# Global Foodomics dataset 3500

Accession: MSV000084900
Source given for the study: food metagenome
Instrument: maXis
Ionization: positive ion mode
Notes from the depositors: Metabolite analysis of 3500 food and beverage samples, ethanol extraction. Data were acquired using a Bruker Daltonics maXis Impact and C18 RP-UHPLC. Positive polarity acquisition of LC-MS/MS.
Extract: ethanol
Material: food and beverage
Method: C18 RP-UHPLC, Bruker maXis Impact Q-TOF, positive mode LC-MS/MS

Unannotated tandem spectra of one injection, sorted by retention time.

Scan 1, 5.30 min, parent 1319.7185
strong (>30%): 245.115 583.328 827.434 828.437 1032.614
medium (5-30%): 246.119 340.165 342.182 355.165 373.176 408.210 453.250 455.267 584.331 609.346 638.349 829.445 1033.616

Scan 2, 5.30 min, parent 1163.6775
strong (>30%): 332.198 360.193
medium (5-30%): 211.148 219.117 263.142 340.155 361.198 445.282 453.253 537.306 608.353 609.336 638.356 865.451 866.457 1032.623 1033.605 1163.680

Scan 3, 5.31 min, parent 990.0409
strong (>30%): 245.116 583.328 827.437
medium (5-30%): 226.117 246.119 296.199 337.222 340.160 342.184 427.275 453.249 455.266 472.303 545.805 584.332 609.352 638.353 828.438

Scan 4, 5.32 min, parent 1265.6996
strong (>30%): 245.115 583.328 827.435
medium (5-30%): 246.118 300.196 340.163 341.181 342.183 409.246 455.270 472.295 584.328 638.357 707.379 828.438 968.526 1032.617 1033.618

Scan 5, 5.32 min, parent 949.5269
strong (>30%): 245.114 583.329
medium (5-30%): 201.124 226.117 246.117 296.195 300.193 340.164 342.184 365.219 453.244 455.267 555.332 584.329 638.355 827.436 828.437 933.554

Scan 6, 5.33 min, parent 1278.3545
strong (>30%): 245.114 583.330 827.442
medium (5-30%): 136.076 201.123 217.135 246.118 300.194 340.160 373.176 453.246 463.251 486.269 638.349 828.435 941.015 941.516 942.025

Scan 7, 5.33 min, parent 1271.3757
strong (>30%): 245.114 583.329 827.435
medium (5-30%): 201.123 246.117 300.195 340.163 342.183 373.176 455.270 584.328 638.359 828.442 941.019 941.522 942.023 1032.611 1071.588

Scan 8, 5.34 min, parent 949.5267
strong (>30%): 245.114 300.194 453.247 583.327
medium (5-30%): 197.130 201.125 227.105 246.116 296.196 340.164 342.185 365.223 455.268 475.227 584.328 638.352 827.431 828.434

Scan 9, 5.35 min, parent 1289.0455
strong (>30%): 245.115 583.325 827.433
medium (5-30%): 246.116 271.163 340.172 342.187 352.225 370.235 453.252 455.268 584.326 638.352 776.440 828.433 864.466 1032.617 1033.620

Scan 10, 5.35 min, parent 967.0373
strong (>30%): 245.114 583.325
medium (5-30%): 136.076 217.136 226.120 253.156 271.166 281.124 300.190 342.185 352.224 365.222 370.241 453.248 584.330 638.348 827.433 828.436

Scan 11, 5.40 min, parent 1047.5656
strong (>30%): 227.103 326.174 340.162 453.248 475.223 583.327 638.350 1032.609
medium (5-30%): 199.107 249.128 337.224 365.220 408.213 455.264 476.227 584.329 609.340 1033.618

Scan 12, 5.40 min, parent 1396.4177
strong (>30%): 475.226 583.326 1057.541
medium (5-30%): 227.102 326.172 340.164 453.247 455.270 476.227 584.328 603.282 609.340 638.354 908.492 1032.613 1033.615 1058.548 1059.548
